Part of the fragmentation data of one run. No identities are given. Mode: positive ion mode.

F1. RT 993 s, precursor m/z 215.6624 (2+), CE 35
130.0470|100
284.2491|58
207.2318|34
225.1006|14
72.0582|8
359.3836|6
127.0188|5
186.1353|5
285.2303|5
131.1136|3

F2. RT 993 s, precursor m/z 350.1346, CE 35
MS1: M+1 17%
221.0286|100
332.1401|55
203.1607|51
175.1523|7

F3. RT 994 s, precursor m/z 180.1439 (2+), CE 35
286.2033|100
216.1476|69
59.0209|49
300.2556|45
57.9806|42
301.1507|37
287.3099|22
60.0559|20
201.2229|12
302.2742|12
202.2418|8
288.2444|7
217.2715|7
150.8691|6
244.1776|6
163.0957|5
210.2111|4

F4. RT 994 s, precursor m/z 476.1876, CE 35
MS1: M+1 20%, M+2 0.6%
329.0435|100
291.0840|11
458.0773|6
301.2064|5
148.0443|3

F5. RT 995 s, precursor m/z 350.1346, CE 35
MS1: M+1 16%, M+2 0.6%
221.0711|100
332.1881|58
203.1268|52
175.1593|8

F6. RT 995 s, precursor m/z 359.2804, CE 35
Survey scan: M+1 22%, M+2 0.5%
300.2329|100
244.2426|35
272.2400|12

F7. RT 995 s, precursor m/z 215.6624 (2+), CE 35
130.0636|100
284.2330|63
207.0393|37
225.1981|14
72.0454|13
359.3340|8
186.3875|6
358.3568|6
127.1065|6
207.7551|5
131.0912|5
285.3423|5

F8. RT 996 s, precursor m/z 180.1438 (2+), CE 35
286.1782|100
216.1604|61
59.0077|42
300.2748|39
58.0355|35
301.2058|33
60.0409|19
287.2909|18
201.2275|12
302.2818|11
217.3008|9
202.1700|6
288.2922|5
244.3526|4
163.0991|4
150.9196|3
210.2617|3

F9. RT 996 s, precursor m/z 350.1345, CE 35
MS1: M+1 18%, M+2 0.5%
221.0870|100
332.1368|56
203.1001|51
175.1118|7

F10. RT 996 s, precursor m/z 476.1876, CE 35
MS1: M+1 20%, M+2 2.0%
329.0695|100
291.0169|12
458.0984|7
301.1184|5
148.1144|4

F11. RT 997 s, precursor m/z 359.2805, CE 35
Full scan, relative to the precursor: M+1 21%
300.2072|100
244.2098|34
272.2209|12

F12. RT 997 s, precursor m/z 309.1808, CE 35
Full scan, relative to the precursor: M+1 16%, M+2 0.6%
100.0280|100

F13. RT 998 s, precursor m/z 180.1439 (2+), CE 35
286.1957|100
216.1296|80
300.2772|51
59.0050|47
58.0242|39
301.1986|33
60.1159|23
287.2534|20
201.1427|13
302.1569|10
217.1967|8
163.1045|7
202.2857|7
272.1848|6
288.2075|6
150.7330|5
244.2477|5
210.2079|4

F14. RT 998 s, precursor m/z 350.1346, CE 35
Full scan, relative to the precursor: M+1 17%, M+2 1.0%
221.0327|100
332.1150|59
203.1097|54
175.1502|8

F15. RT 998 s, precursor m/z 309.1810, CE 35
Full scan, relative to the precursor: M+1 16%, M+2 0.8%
100.0769|100

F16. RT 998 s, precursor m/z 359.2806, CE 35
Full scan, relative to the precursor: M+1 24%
300.2280|100
244.2364|36
272.2784|11

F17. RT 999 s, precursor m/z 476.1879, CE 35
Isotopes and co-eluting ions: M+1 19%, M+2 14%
329.0318|100
291.1525|11
458.1975|9
301.1386|5
148.1445|3

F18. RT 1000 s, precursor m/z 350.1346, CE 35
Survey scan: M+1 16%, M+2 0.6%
221.0357|100
332.0470|55
203.1210|55
175.0656|8
333.1900|7
222.1088|7
204.1890|5

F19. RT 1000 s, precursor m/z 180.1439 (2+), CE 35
286.1833|100
216.1449|78
59.0247|51
300.2294|51
58.0189|45
301.2384|41
60.0043|21
201.0975|18
287.3204|16
272.3106|13
302.3235|12
217.3350|10
202.1796|8
244.2396|6
288.2839|5
150.6659|5
210.1889|4

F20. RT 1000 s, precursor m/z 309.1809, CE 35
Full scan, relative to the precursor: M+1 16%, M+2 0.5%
100.0714|100

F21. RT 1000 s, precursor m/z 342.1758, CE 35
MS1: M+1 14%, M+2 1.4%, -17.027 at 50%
162.9412|100
180.1734|63
117.1548|22
323.3273|11

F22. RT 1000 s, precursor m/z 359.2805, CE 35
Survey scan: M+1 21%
300.2521|100
244.2191|32
272.2829|10

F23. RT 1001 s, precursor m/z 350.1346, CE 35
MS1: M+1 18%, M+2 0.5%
221.0323|100
332.0694|55
203.0958|54
175.0715|9
222.0952|9
333.1300|9
204.1378|6

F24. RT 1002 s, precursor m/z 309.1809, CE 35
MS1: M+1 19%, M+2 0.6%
100.0813|100

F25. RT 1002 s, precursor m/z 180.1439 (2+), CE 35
286.2425|100
216.2069|73
59.0080|48
300.2107|43
301.1825|39
58.0356|35
60.0169|18
272.1245|14
201.2022|12
302.3174|12
287.2719|12
202.1867|8
217.2416|8
244.3624|5
210.1919|4
288.2570|3

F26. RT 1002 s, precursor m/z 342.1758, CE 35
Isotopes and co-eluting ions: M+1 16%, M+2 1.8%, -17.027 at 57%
162.9355|100
117.1183|20
323.3566|7

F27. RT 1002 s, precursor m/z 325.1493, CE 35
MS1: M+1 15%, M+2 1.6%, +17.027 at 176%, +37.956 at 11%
162.9301|100
117.0354|47
114.0889|32
266.1800|24
307.1459|14
210.1986|9
145.0995|7
306.2200|7
315.9352|6

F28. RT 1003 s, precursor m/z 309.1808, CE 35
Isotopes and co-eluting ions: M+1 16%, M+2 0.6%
100.0882|100

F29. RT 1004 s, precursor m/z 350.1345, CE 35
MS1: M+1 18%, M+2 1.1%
221.0732|100
332.1301|57
203.0626|52
175.1642|9

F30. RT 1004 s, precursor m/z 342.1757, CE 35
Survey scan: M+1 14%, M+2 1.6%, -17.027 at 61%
324.6999|100
162.9477|65
117.0996|14

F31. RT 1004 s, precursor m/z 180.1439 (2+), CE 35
286.1753|100
216.1813|80
59.0267|52
300.2325|45
58.0225|41
301.2270|37
60.0975|21
201.2178|17
287.2449|16
302.2206|11
272.2809|10
217.2418|10
150.6337|7
288.3848|6
202.1776|6
244.2342|5
210.1127|5
218.2478|4

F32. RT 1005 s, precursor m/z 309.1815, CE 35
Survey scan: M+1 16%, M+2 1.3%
100.0722|100
101.1042|6

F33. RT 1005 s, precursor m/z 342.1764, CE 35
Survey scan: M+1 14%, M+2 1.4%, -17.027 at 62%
162.9648|100
180.1455|29
117.0663|22

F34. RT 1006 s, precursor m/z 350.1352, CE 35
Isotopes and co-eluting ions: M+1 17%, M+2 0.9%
221.0955|100
332.1417|58
203.1045|52
175.1641|8

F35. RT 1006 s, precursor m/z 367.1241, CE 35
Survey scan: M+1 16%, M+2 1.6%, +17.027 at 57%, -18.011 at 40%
348.8356|100
230.9380|18
330.8282|17
249.1930|6
329.9413|4

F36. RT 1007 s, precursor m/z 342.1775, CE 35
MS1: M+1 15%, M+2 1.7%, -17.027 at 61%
324.6553|100
162.9353|59
117.0607|12
180.2076|10

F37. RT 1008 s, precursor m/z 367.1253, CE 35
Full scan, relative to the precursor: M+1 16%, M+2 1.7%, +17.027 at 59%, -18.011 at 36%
348.8624|100
330.7488|21
230.9024|19
248.8666|12
348.1058|12
329.7867|4
312.8296|3

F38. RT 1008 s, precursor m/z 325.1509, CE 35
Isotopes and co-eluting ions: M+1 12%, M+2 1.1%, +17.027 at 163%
162.9382|100
117.1518|44
114.1286|22
266.2096|14
307.2144|11
210.1781|5
145.0824|4
306.2125|4
316.3887|3

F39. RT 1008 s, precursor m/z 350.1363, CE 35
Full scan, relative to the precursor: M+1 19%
221.0625|100
332.1289|54
203.1073|47
175.1327|8

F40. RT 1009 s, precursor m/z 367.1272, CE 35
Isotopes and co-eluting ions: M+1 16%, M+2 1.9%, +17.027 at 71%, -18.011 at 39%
348.9185|100
231.1012|17
348.1560|15
248.9798|11
357.9351|6

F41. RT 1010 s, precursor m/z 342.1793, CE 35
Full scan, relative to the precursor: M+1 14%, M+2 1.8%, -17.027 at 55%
324.6754|100
162.9124|66
323.8374|15
180.2003|13

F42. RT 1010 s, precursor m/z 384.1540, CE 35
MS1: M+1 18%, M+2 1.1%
366.8267|100
348.8397|26
365.9631|11

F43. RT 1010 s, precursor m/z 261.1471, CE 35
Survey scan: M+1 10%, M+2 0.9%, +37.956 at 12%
132.0911|100
86.0744|30
244.1574|30
243.0877|6
198.1288|5

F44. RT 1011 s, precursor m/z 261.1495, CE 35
132.0939|100
86.0461|33
244.1627|28
243.0985|7
198.1492|6
245.1893|4

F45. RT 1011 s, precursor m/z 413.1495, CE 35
281.1184|100
268.1477|5

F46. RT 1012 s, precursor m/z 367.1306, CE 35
348.9709|100
348.3025|23
231.1205|20
248.8930|11
357.9049|4

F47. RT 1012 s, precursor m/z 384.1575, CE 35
366.7965|100
349.0174|17
348.3976|6

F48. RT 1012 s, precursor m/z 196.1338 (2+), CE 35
166.6495|100
332.1606|6
304.2296|3

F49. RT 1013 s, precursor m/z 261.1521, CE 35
132.0940|100
86.0721|30
244.1499|29
133.0861|7
198.1388|6
243.0866|5
245.2430|3

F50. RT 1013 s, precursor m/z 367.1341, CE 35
348.9522|100
348.3432|29
230.9610|26
248.9061|15
312.7256|4
118.9630|3

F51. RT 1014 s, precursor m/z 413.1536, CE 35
281.0786|100
268.2434|4

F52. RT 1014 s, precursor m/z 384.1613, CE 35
366.7962|100
348.8249|22

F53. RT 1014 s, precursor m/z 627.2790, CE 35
261.1351|100
593.2249|25
609.2615|23
608.1462|15
594.1505|14
572.1408|7
244.1664|5
592.2881|5
573.3477|4
590.2408|3
445.8139|3

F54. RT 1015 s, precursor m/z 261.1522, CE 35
132.1118|100
244.1653|26
243.1468|6
133.1758|6
198.1641|5
245.1057|4

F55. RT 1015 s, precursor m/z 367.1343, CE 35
348.9081|100
348.2845|26
330.7368|25
230.9165|24
248.9038|15
329.6797|3

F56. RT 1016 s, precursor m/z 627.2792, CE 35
261.1976|100
593.2016|18
609.1581|18
594.2734|15
608.2418|11
572.1849|4
591.1757|4
573.3032|3
244.1003|3
444.0912|3
592.4166|3

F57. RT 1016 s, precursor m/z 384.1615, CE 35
366.8365|100
348.9327|20
366.0819|16
348.3310|7

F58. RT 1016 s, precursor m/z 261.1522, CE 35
133.0648|100
132.0723|82
245.1323|57
86.0696|29
87.0309|22
244.0875|14
199.2345|9

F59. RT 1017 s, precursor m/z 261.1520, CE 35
132.0571|100
86.0878|32
244.1575|28
133.1287|8
243.2294|7
198.2127|6
245.1711|4

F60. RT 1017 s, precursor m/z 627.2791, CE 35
261.0955|100
609.1716|15
593.1940|14
594.2112|10
608.1210|4
244.2599|3

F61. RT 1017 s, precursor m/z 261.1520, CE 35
132.1049|100
245.1531|50
86.0719|33
199.2143|10

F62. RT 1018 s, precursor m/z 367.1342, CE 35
348.8361|100
230.9286|19
330.6819|18
348.1113|15
249.1373|9
357.9449|4

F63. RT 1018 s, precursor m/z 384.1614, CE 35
366.8216|100
348.7792|24

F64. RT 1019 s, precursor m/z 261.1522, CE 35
132.0926|100
244.1304|30
86.0678|30
133.0707|6
198.0383|6
243.1442|5
245.2205|4

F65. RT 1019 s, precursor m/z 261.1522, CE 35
133.1103|100
132.0995|90
245.1358|52
86.0445|30
244.1687|15
199.2323|9

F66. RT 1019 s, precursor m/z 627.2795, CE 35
261.1254|100
593.2051|23
609.2243|20
594.1889|13
608.3862|11
244.2091|5
583.3000|3

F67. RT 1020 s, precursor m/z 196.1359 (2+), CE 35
166.6686|100
332.2210|7
304.2311|3

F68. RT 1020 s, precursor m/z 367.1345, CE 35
348.8780|100
348.1664|20
230.9371|16
248.9926|13
330.3826|8
331.0720|6

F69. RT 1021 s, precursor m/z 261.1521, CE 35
132.0977|100
244.1425|32
86.0398|31
133.1435|7
243.1024|5
198.1414|5
245.1304|5

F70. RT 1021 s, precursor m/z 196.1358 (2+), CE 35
166.6675|100
332.2149|5

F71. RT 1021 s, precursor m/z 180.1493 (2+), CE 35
114.0853|100
246.1774|45
218.1886|30
120.0440|9
72.0500|6
247.2197|6
115.1861|4
219.3050|3

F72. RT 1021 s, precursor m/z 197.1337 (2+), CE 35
167.4495|100
168.1471|6
334.2167|5

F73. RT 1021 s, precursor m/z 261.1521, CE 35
133.0435|100
132.0822|83
245.2100|57
86.0505|33
244.1063|15
199.1728|8

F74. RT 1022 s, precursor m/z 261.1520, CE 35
132.0860|100
86.0951|32
244.1065|31
133.1272|7
198.1339|7
243.0695|6
245.2418|3

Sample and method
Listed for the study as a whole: Physcomitrium patens, blank sample
Instrument: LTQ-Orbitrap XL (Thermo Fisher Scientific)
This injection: strain: Gransden; organism: Physcomitrium patens; treatment: 34S treatment
Data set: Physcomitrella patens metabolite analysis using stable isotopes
